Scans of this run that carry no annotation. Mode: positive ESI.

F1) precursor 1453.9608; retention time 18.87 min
strong (>30%): 1453.9659
medium (5-30%): 495.3285 496.3365 537.3764 538.3834 717.4533 718.4591 759.4999 760.5058
weak (<5%): 167.0678 211.0941 281.1731 358.1039 389.1949 433.2208 477.3264 485.2914 503.2975 719.4673 981.6143 1164.8193 1424.3301

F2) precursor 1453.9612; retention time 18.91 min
strong (>30%): 495.3287 1453.9675
medium (5-30%): 389.1925 433.2226 496.3348 537.3721 538.3824 717.4570 718.4606 719.4683 759.5042 760.5106 761.5047 1171.7324
weak (<5%): 120.9963 123.0812 136.1764 223.1683 266.0145 312.9232 714.8302 1142.2644

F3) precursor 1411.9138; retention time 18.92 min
strong (>30%): 1411.9174
medium (5-30%): 495.3286 496.3345 717.4565 718.4645
weak (<5%): 143.0835 187.1540 223.1684 328.3816 383.9997 433.2210 537.3818 719.4755 1028.9281

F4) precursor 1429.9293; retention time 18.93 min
strong (>30%): 495.3281 496.3300 513.3370 709.4453
medium (5-30%): 497.3356 514.3445 673.4684 674.4715 707.9225 710.4514 717.4646 718.4575 735.4705 745.4943 746.4899 967.6155 1313.3550

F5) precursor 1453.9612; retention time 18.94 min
strong (>30%): 1453.9646
medium (5-30%): 495.3271 496.3324 537.3768 717.4532 759.5092
weak (<5%): 239.0944 350.9740 389.1949 399.1607 433.2162 503.2986 538.3843 607.1436 718.4626 760.5081 894.6149 1044.8838 1169.7260 1276.5388 1451.9408

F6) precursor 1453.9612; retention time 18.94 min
strong (>30%): 495.3273 1453.9655
medium (5-30%): 389.1961 433.2194 496.3360 537.3760 538.3800 717.4563 718.4644 759.5021 760.5006
weak (<5%): 167.0681 211.0940 245.1159 280.8940 281.1730 434.2232 503.2980 719.4578 761.5034 785.8967 1350.8674

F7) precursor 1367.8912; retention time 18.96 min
strong (>30%): 1367.8943
medium (5-30%): 495.3266 691.4349
weak (<5%): 114.9914 124.9955 128.0027 133.0979 159.1897 221.0276 231.9053 337.3128 348.3747 393.7431 496.3391 639.4810 686.5842 692.4385 766.7198

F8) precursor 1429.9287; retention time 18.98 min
strong (>30%): 495.3289 496.3339 513.3406 514.3435 709.4528 745.4834
medium (5-30%): 223.1680 286.0979 384.4511 569.8040 657.8412 674.4722 710.4496 717.4541 718.4587 722.7650 746.1782 746.4990 852.8928 957.8411 1134.5522

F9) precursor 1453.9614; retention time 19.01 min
strong (>30%): 495.3280 717.4501 1453.9609
medium (5-30%): 112.9576 188.8174 208.7731 417.9306 496.3302 537.3758 538.3765 718.4574 759.4971 914.9842 1078.2095 1443.0814

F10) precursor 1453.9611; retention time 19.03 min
strong (>30%): 1453.9679
medium (5-30%): 495.3282 537.3774 717.4517 718.4651 759.4960
weak (<5%): 102.8584 131.9901 201.0177 227.9024 356.4185 492.2702 496.3336 532.9489 538.3790 582.0698 679.9968 760.4922 849.5667

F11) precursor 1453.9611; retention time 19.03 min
strong (>30%): 1453.9624
medium (5-30%): 495.3295 496.3323 537.3732 717.4509
weak (<5%): 148.8424 503.2940 679.0179 759.5013 761.4963 905.4716 1007.4915 1046.4894 1232.8518

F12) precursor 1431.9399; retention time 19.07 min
strong (>30%): 1431.9379
medium (5-30%): 495.3281 496.3321 513.3395 709.4470 1429.9193
weak (<5%): 514.3330 516.0824 673.4608 710.4449 1297.1191

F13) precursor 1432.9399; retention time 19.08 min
strong (>30%): 1432.9457
medium (5-30%): 495.3291 496.3315 513.3387 709.4517 1430.9119
weak (<5%): 161.9940 505.3929 1328.6511

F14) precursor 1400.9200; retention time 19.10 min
strong (>30%): 495.3281 1400.9180
medium (5-30%): 496.3353 509.3460 705.4526 1398.9230
weak (<5%): 311.8721 314.7276 335.2183 389.1982 421.2231 456.8877 481.3160 482.3129 510.3511 582.5497 605.5450 691.4470 706.4606 717.4507 718.4581 731.4702

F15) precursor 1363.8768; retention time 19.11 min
strong (>30%): 1363.8837
medium (5-30%): 495.3286 513.3377 514.3450 651.4066 735.4624 736.4664
weak (<5%): 95.0860 100.9419 105.0700 123.0806 223.1707 263.2013 267.2339 315.2213 496.3353 513.5074 652.4116 735.5825 804.0101 954.1164 1207.7919

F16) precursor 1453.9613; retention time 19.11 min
strong (>30%): 1453.9651
medium (5-30%): 495.3285 496.3302 537.3746 717.4492 718.4557
weak (<5%): 148.1914 185.1319 213.8119 455.7121 538.3729 695.9961 759.4970 776.8895 1278.7946

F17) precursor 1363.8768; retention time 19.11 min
strong (>30%): 513.3371 735.4623 1363.8838
medium (5-30%): 495.3287 496.3343 514.3452 651.4059 652.4139 736.4666
weak (<5%): 97.0648 223.1688 577.5980 737.4786 859.5648 873.5369 884.8206 1207.8093 1238.1698

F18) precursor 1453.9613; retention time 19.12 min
strong (>30%): 1453.9697
medium (5-30%): 257.3051 495.3255 496.3314 537.3743 538.3820 685.3787 717.4473 718.4540 759.4997
weak (<5%): 158.0927 408.2759 433.2159 936.4540

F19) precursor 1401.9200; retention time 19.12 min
strong (>30%): 495.3286 1399.9143 1401.9185
medium (5-30%): 496.3317 718.4586
weak (<5%): 277.8951 705.4464 717.4690 930.5746 1068.9399 1114.5924

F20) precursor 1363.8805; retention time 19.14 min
strong (>30%): 495.3298 513.3386 514.3466 651.4107 735.4658 736.4622 1363.8785
medium (5-30%): 162.8175 202.2090 256.0197 338.0662 480.2638 496.3348 652.4095 667.7896 737.4797 1139.1046 1265.1050

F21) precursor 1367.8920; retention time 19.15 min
strong (>30%): 495.3301 1367.8906
medium (5-30%): 290.3583 496.3286 691.4393
weak (<5%): 115.9422

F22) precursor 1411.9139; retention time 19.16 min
strong (>30%): 495.3253 1411.9136
medium (5-30%): 109.1260 282.2504 288.6895 330.6794 496.3307 717.4515
weak (<5%): 172.2087

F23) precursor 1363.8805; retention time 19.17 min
strong (>30%): 513.3373 735.4663 1363.8905
medium (5-30%): 107.0855 223.1691 474.8225 495.3277 514.3402 651.4070 652.4088 736.4640 737.4652 1231.4210
weak (<5%): 129.1099 278.0909 436.0528 515.3402 523.8586

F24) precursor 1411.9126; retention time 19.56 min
strong (>30%): 495.3289 717.4505 1411.9084
medium (5-30%): 396.7360 496.3295 699.4402 718.4512 1073.4674 1243.0605

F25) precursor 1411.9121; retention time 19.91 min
strong (>30%): 495.3269 1411.9160
medium (5-30%): 717.4500 1113.4602
weak (<5%): 247.8035 328.1505 350.1441 444.1695 503.3003 543.7361 576.2850

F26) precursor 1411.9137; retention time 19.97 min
strong (>30%): 495.3288 717.4531 1411.9161
medium (5-30%): 496.3290 718.4529
weak (<5%): 109.9295 123.0797 129.9796 137.8221 223.1676 233.8233 447.0738 556.9085 696.5729

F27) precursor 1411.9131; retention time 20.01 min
strong (>30%): 495.3293 496.3293 717.4476 1411.9100
medium (5-30%): 436.7626 1223.6638

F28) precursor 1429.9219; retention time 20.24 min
strong (>30%): 1429.9203
medium (5-30%): 106.0889 357.3209 495.3311 735.4621 766.5247 820.5574 899.4638 908.8152 1221.7339

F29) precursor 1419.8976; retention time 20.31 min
strong (>30%): 1419.9078
medium (5-30%): 725.4424
weak (<5%): 135.1792 151.8417 726.4469 816.7823 923.1981 1198.7848 1328.1600

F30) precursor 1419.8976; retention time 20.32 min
strong (>30%): 1419.9050
medium (5-30%): 725.4368
weak (<5%): 136.8391 223.1683 447.3250 495.3224 521.3252 707.4321 726.4404 975.6589 1067.0254 1198.7726

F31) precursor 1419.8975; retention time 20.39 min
strong (>30%): 1419.9061
medium (5-30%): 725.4422
weak (<5%): 114.1410 246.7372 495.3301 521.3272 717.4721 726.4463 851.8082 907.0056 950.3201 1323.8978

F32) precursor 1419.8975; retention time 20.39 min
strong (>30%): 1419.9060
weak (<5%): 122.1164 144.0116 330.6964 389.1933 495.3263 521.3203 725.4450 726.4398 1052.2327 1197.7822

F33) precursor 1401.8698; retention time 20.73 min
strong (>30%): 1401.8766
weak (<5%): 110.0644 209.1626 1001.2391 1184.8805

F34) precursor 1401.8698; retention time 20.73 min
strong (>30%): 1401.8761
medium (5-30%): 188.0263 598.0401 713.0093 815.9152 1202.5957

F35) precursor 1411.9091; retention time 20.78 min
strong (>30%): 495.3262 1411.9215
medium (5-30%): 700.4411 717.4481
weak (<5%): 253.7761 369.2621 551.7423 718.4570

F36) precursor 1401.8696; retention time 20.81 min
strong (>30%): 1401.8790
medium (5-30%): 1133.2996
weak (<5%): 112.8773 152.0075 220.8101 354.1192 435.0946 518.3525 1118.6393 1316.5243

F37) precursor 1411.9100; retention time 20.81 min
strong (>30%): 495.3282 717.4519 1411.9172
medium (5-30%): 433.2182 496.3324 718.4491
weak (<5%): 295.1697 306.9205 382.0610 748.5880 1329.3524

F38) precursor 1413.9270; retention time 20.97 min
strong (>30%): 495.3279 1413.9326
medium (5-30%): 496.3310 717.4531 718.4568 719.4667 720.4709
weak (<5%): 211.0931 247.1300 281.1729 389.1952 391.2068 433.2211 435.2331 477.3159 497.3328 505.3165 721.4818 941.5933 942.5982 1129.6918 1130.7014

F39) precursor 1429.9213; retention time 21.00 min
strong (>30%): 495.3283 1429.9186
weak (<5%): 162.8482 280.0797 300.7958 483.9512 496.3316 507.6183 673.4619 717.4543 718.4612 735.4607 736.4635 793.4933 1427.8922

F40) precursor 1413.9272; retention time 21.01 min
strong (>30%): 495.3281 1413.9330
medium (5-30%): 496.3319 717.4526 718.4559 719.4680 720.4722
weak (<5%): 211.0936 247.1300 281.1724 389.1953 391.2078 433.2214 435.2352 477.3189 699.4448 701.4577 941.5909 942.6004 1129.7059 1130.7028 1411.9341

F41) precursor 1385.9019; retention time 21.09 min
strong (>30%): 495.3280 1385.9017
medium (5-30%): 496.3315 691.4381 692.4469 717.4495 718.4575 719.4673
weak (<5%): 211.0944 247.1297 263.1613 335.2168 363.1808 389.1938 407.2027 433.2220 477.3262 478.3204 693.4455 915.5676 1101.6617 1131.3794

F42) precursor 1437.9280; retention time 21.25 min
strong (>30%): 495.3284 1437.9341
medium (5-30%): 496.3299 717.4552 743.4711 744.4786
weak (<5%): 144.0417 167.0684 211.0946 223.1694 281.1747 389.1944 433.2177 477.3163 529.3098 699.4497 718.4561 943.8923 965.5964 1153.6969 1163.7667 1266.9440

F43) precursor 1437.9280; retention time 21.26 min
strong (>30%): 495.3277 1437.9348
medium (5-30%): 496.3298 717.4509 718.4548 743.4688 744.4751
weak (<5%): 211.0943 281.1712 389.1929 415.2104 433.2156 477.3180 497.3366 699.4485 745.4841 965.6138 1109.6820 1153.6957 1154.6891 1178.1472 1429.5503

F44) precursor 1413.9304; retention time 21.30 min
strong (>30%): 495.3278 1413.9331
medium (5-30%): 496.3311 717.4533 718.4570 719.4680 720.4705
weak (<5%): 211.0940 223.1696 247.1293 281.1720 335.2201 389.1949 391.2087 433.2223 435.2346 477.3179 505.3166 941.5968 1129.7014 1130.7065 1411.9333

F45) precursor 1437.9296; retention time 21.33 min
strong (>30%): 1437.9335
medium (5-30%): 495.3271 496.3305 717.4509 743.4716
weak (<5%): 107.0857 123.0811 125.0957 145.1007 211.0935 223.1694 263.2011 281.1723 307.2256 389.1913 415.2105 477.3174 718.4609 744.4760 1094.8568 1153.7007 1239.4070

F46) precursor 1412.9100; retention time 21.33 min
strong (>30%): 495.3280 717.4529 719.4687 1412.9258
medium (5-30%): 211.0933 223.1683 247.1292 389.1925 391.2068 433.2191 435.2353 477.3189 496.3313 718.4561 720.4709 941.5983
weak (<5%): 107.0859 123.0808 224.1726 263.2012 281.1705 1129.7024

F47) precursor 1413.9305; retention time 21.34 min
strong (>30%): 495.3280 1413.9331
medium (5-30%): 496.3320 717.4537 718.4573 719.4686 720.4712
weak (<5%): 211.0935 223.1693 247.1298 335.2198 389.1945 391.2084 433.2197 435.2345 477.3192 497.3351 701.4627 721.4677 941.5884 1129.6993 1130.7084

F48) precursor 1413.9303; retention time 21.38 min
strong (>30%): 495.3281 1413.9320
medium (5-30%): 496.3316 717.4534 718.4574 719.4679 1411.9255
weak (<5%): 211.0936 223.1699 247.1300 281.1731 389.1944 391.2089 433.2194 435.2352 477.3151 505.3128 720.4747 941.5953 942.6042 1129.7034 1130.7029

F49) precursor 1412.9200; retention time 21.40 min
strong (>30%): 495.3282 717.4533 1412.9243
medium (5-30%): 223.1677 433.2188 435.2356 477.3197 496.3310 718.4572 719.4682 720.4706
weak (<5%): 123.0809 211.0928 247.1298 281.1738 389.1943 391.2105 485.2908 699.4466 941.5971 1129.6976 1189.7888

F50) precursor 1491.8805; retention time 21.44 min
strong (>30%): 495.3269 1393.9094 1394.9132 1491.8823
medium (5-30%): 477.3171 496.3302 699.4399 717.4542 718.4540 1395.9003 1473.8461 1474.8516
weak (<5%): 211.0940 308.8835 348.2694 389.1945 467.2809 669.5770 700.4404 797.2201 1375.8621 1376.8733

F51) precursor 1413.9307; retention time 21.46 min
strong (>30%): 495.3279 1413.9324
medium (5-30%): 496.3314 717.4536 718.4561 719.4681 1411.9205
weak (<5%): 167.0683 211.0944 223.1697 247.1306 281.1729 389.1950 391.2083 433.2201 435.2382 477.3185 497.3368 720.4742 941.6046 1129.7059

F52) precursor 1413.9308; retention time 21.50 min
strong (>30%): 495.3282 1413.9324
medium (5-30%): 496.3315 717.4522 718.4568 719.4681 720.4708
weak (<5%): 123.0805 167.0695 211.0949 223.1692 391.2088 435.2385 481.3156 497.3403 701.4527 721.4671 941.5883 1129.6962 1315.7667 1359.3005

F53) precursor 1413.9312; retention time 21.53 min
strong (>30%): 495.3283 1413.9310
medium (5-30%): 496.3305 717.4538 718.4558 719.4686 1411.9197
weak (<5%): 107.0861 167.0681 183.1382 223.1699 247.1314 263.2014 391.2120 406.4677 435.2345 477.3184 682.2291 700.4369 720.4812 941.5931 1012.4594

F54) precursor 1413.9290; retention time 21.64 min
strong (>30%): 495.3283 1413.9281
medium (5-30%): 496.3314 717.4536 718.4521 719.4621 1411.9249
weak (<5%): 113.0891 123.0810 172.9523 211.0952 223.1689 247.1291 487.2976 606.5522 1104.4600 1268.1221 1282.7391

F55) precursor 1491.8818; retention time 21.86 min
strong (>30%): 495.3274 1393.9318 1394.9165 1491.8882
medium (5-30%): 369.7076 496.3312 699.4374 717.4473 718.4546 738.9333 753.0732 858.4186 1069.2930 1395.8990 1473.8547

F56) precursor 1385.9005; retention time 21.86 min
strong (>30%): 1385.8995
medium (5-30%): 495.3267 496.3321 691.4435 717.4490
weak (<5%): 189.0719 226.0485 471.2381 578.6907 618.8512 692.4471 718.4525 827.3190 900.4352

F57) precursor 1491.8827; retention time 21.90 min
strong (>30%): 495.3258 717.4526 1393.8947 1394.9303 1491.8763
medium (5-30%): 197.9999 496.3405 521.2285 699.4382 788.8728 902.8493 1073.3198 1289.2581 1473.8684 1488.5546
weak (<5%): 268.1415

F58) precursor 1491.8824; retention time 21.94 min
strong (>30%): 495.3273 1394.9100 1491.8837
medium (5-30%): 165.1216 496.3318 591.4500 699.4396 717.4495 718.4578 1393.9089 1395.8934

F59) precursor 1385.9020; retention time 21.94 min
strong (>30%): 495.3289 1385.8994
medium (5-30%): 496.3289 691.4382 717.4528 1383.8912
weak (<5%): 101.9904 300.0590 522.0402 731.4914

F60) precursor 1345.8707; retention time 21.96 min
strong (>30%): 1345.8700
medium (5-30%): 481.3123 495.3270 677.4203 691.4343
weak (<5%): 218.8556 342.3337 482.3114 496.3357 545.7713 692.4375

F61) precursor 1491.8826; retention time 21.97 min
strong (>30%): 1394.8918 1491.8846
medium (5-30%): 495.3290 699.4405 717.4531 718.4570 1393.8807 1473.8192
weak (<5%): 120.0013 121.1043

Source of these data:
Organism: Theonella swinhoei
Acquired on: Q Exactive
Preparation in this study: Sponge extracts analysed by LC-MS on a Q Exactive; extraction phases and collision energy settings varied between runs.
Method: stepped collision energy
Study: Theonella swinhoei (white chemotype)
Repository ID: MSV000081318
